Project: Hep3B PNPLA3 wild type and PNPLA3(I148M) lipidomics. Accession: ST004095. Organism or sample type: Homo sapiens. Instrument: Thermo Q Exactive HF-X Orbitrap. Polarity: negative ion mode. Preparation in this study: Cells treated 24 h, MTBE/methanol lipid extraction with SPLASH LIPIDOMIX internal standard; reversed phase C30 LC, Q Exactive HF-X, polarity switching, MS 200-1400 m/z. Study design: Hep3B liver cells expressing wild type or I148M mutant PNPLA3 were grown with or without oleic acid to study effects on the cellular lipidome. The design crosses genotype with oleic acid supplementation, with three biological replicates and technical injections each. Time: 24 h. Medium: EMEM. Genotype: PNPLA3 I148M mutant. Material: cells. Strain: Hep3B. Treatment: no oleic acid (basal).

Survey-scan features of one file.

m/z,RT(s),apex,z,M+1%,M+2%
1032.610,1084,4.2e4,-,-,-
896.636,1084,1.8e5,1,57,18
964.624,1084,7.9e4,1,37,-
788.639,1085,3.6e5,1,54,-
710.623,1085,5.8e4,1,56,-
737.641,1085,5.6e4,-,-,-
763.604,1086,1.2e5,-,-,-
734.668,1086,1.0e5,1,56,-
1343.901,1087,3.8e5,1,87,43
708.652,1087,2.2e5,-,-,-
776.639,1087,1.9e5,-,-,-
1365.884,1087,6.3e4,1,72,-
802.657,1087,6.2e4,-,-,-
1039.903,1087,5.3e4,1,88,-
214.481,1087,3.9e4,-,-,-
902.685,1089,4.2e4,1,61,-
666.641,1090,9.0e4,-,-,-
686.623,1090,4.9e4,-,-,-
764.639,1091,2.8e5,1,45,15
878.665,1091,1.4e5,1,56,29
1470.950,1091,4.7e4,-,-,-
1391.899,1092,1.7e5,1,95,64
1459.887,1092,4.7e4,1,102,52
1419.930,1093,2.1e5,1,92,-
248.886,1094,4.1e4,-,-,-
684.456,1095,7.5e4,2,74,-
816.649,1095,5.4e4,1,63,-
214.482,1098,4.8e4,-,-,-
697.463,1098,8.5e4,2,90,-
1553.888,1098,4.2e4,1,95,46
662.647,1098,4.1e4,-,-,-
1417.915,1099,2.2e5,1,94,-
1445.946,1099,2.0e5,1,83,-
854.664,1099,5.7e4,1,46,-
692.657,1099,4.8e4,-,-,-
693.656,1099,4.0e4,-,-,-
698.623,1100,9.8e4,1,54,33
822.631,1100,5.5e4,1,61,-
1485.902,1101,6.5e4,1,88,-
629.443,1102,4.5e4,-,-,-
696.652,1103,2.3e5,1,44,-
764.640,1103,9.5e4,1,61,-
942.718,1104,1.4e5,1,55,20
1357.917,1105,8.8e4,1,89,38
762.601,1106,2.1e5,-,-,-
1443.931,1106,2.0e5,1,80,-
706.672,1106,1.0e5,1,41,-
861.593,1106,6.4e4,-,-,-
710.472,1106,6.4e4,2,113,-
1511.916,1106,5.6e4,1,76,-
1039.795,1107,1.7e5,1,73,28
1013.780,1107,7.9e4,1,77,-
955.710,1107,6.5e4,-,-,-
1383.933,1108,1.8e5,1,78,44
842.665,1108,8.0e4,1,65,-
520.910,1110,2.0e5,-,-,-
748.682,1110,1.0e5,-,-,-
816.671,1110,4.7e4,-,-,-
368.961,1111,1.2e5,-,-,-
820.740,1111,8.2e4,1,52,-
713.620,1111,8.0e4,-,-,-
248.945,1111,5.6e4,-,-,-
249.031,1111,5.1e4,-,-,-
748.617,1111,4.3e4,-,-,-
849.678,1113,4.4e4,-,-,-
1471.962,1114,1.3e5,1,79,-
1367.897,1114,4.5e4,1,69,-
916.702,1115,2.4e5,-,-,-
1345.916,1115,2.1e5,1,93,37
1409.950,1115,1.7e5,1,90,40
1319.900,1115,4.6e4,-,-,-
748.647,1116,1.6e5,1,61,-
1432.935,1116,3.9e4,-,-,-
891.690,1116,1.2e5,-,-,-
848.675,1116,8.0e4,-,-,-
874.690,1116,7.7e4,-,-,-
685.464,1116,4.8e4,2,128,-
741.569,1116,4.8e4,-,-,-
1529.892,1116,4.8e4,1,72,46
1393.914,1117,2.3e5,1,77,-
917.705,1117,1.4e5,1,39,-
1461.901,1117,6.7e4,-,-,-
249.030,1118,4.3e4,-,-,-
712.638,1120,2.6e5,1,56,37
739.658,1120,1.7e5,1,46,-
676.661,1120,1.3e5,1,39,-
538.529,1120,1.1e5,-,-,-
836.645,1120,9.3e4,1,57,-
1462.906,1120,7.1e4,-,-,-
721.587,1120,4.6e4,-,-,-
841.627,1120,3.9e4,-,-,-
736.585,1121,1.2e5,-,-,-
1497.975,1121,8.7e4,1,70,-
1435.970,1121,7.9e4,1,106,62
1481.901,1121,5.9e4,1,67,-
892.692,1121,4.6e4,-,-,-
595.568,1121,4.5e4,-,-,-
875.695,1121,4.0e4,-,-,-
1487.917,1122,1.6e5,1,80,-
698.471,1122,1.4e5,1,50,-
1555.904,1122,9.0e4,1,84,60
1469.944,1122,8.9e4,1,88,-
537.525,1123,2.4e5,-,-,-
1012.815,1123,5.0e4,-,-,-
1623.892,1123,4.9e4,1,72,-
890.687,1124,2.3e5,-,-,-
1549.888,1124,4.4e4,-,-,-
698.973,1124,1.3e5,2,54,-
214.487,1124,6.7e4,-,-,-
312.172,1124,4.5e4,-,-,-
706.673,1125,5.4e4,-,-,-
839.618,1126,8.7e4,-,-,-
1011.811,1126,6.8e4,-,-,-
473.282,1127,1.1e5,-,-,-
966.717,1127,6.4e4,1,51,-
1473.977,1128,2.8e5,1,92,-
859.588,1128,2.6e5,-,-,-
1513.933,1128,1.6e5,1,72,42
711.479,1128,1.5e5,2,91,-
1581.921,1128,8.9e4,1,88,53
1495.959,1128,4.2e4,1,134,-
846.756,1128,4.1e4,-,-,-
248.890,1128,4.0e4,-,-,-
715.613,1129,8.8e4,-,-,-
1649.907,1129,5.2e4,1,70,-
748.618,1129,4.8e4,-,-,-
820.741,1129,4.8e4,1,71,-
834.757,1130,7.0e4,1,56,-
727.600,1130,5.0e4,1,67,-
462.323,1130,4.7e4,-,-,-
1575.904,1130,4.7e4,1,45,-
738.583,1130,4.5e4,-,-,-
1359.932,1132,4.5e4,1,100,-
1385.948,1132,2.1e5,1,89,34
856.680,1132,1.4e5,1,78,-
525.471,1132,4.4e4,-,-,-
860.591,1133,1.7e5,-,-,-
1407.930,1133,4.9e4,1,74,-
1471.962,1134,2.2e5,1,92,-
840.621,1134,6.0e4,-,-,-
1607.935,1134,4.1e4,1,109,-
724.487,1135,5.5e4,1,69,-
792.671,1135,4.3e4,-,-,-
735.582,1136,2.1e5,-,-,-
724.683,1136,1.2e5,1,50,-
737.581,1136,9.4e4,-,-,-
1539.949,1136,7.0e4,1,89,65
249.033,1136,4.7e4,-,-,-
1411.964,1137,3.3e5,1,87,45
1433.945,1137,6.0e4,1,99,-
724.989,1138,6.3e4,-,-,-
334.997,1138,4.2e4,-,-,-
967.845,1140,4.6e4,-,-,-
736.683,1142,1.1e5,1,38,-
552.544,1142,8.4e4,-,-,-
248.948,1142,5.2e4,-,-,-
520.910,1143,2.2e5,-,-,-
1437.983,1143,2.1e5,1,87,44
1499.988,1143,5.1e4,1,74,-
368.961,1144,1.2e5,-,-,-
1347.932,1144,1.1e5,1,96,50
1395.930,1144,1.0e5,1,80,-
1558.925,1144,5.4e4,1,67,-
1421.946,1145,3.8e5,1,81,-
699.478,1145,9.7e4,2,87,-
248.888,1145,6.7e4,-,-,-
686.472,1145,4.1e4,-,-,-
1489.933,1146,1.3e5,1,78,37
623.599,1146,4.4e4,-,-,-
846.756,1147,9.5e4,1,66,-
820.740,1147,9.4e4,1,61,-
1557.921,1147,6.2e4,-,-,-
848.771,1148,2.6e5,1,65,19
822.755,1148,1.6e5,1,68,-
1509.931,1148,5.3e4,-,-,-
529.471,1148,3.8e4,-,-,-
299.919,1149,3.8e5,1,15,-
551.541,1149,2.2e5,-,-,-
290.866,1149,4.9e4,-,-,-
1498.979,1149,4.8e4,-,-,-
712.487,1150,2.1e5,2,99,-
1583.936,1150,1.1e5,1,79,57
457.388,1150,7.0e4,-,-,-
214.484,1150,5.7e4,-,-,-
271.228,1150,4.4e4,-,-,-
1561.947,1150,4.3e4,1,98,-
299.259,1150,4.2e4,-,-,-
1532.928,1150,4.0e4,1,68,-
1515.948,1151,1.9e5,1,91,42
556.501,1151,1.6e5,-,-,-
481.332,1151,1.1e5,1,33,-
566.560,1151,1.1e5,-,-,-
485.420,1151,9.6e4,1,43,-
1651.924,1151,5.1e4,1,93,55
625.578,1151,4.8e4,-,-,-
569.514,1152,7.2e4,-,-,-
514.454,1152,5.2e4,-,-,-
297.162,1152,4.7e4,-,-,-
239.129,1152,4.2e4,-,-,-
1510.939,1153,4.8e4,-,-,-
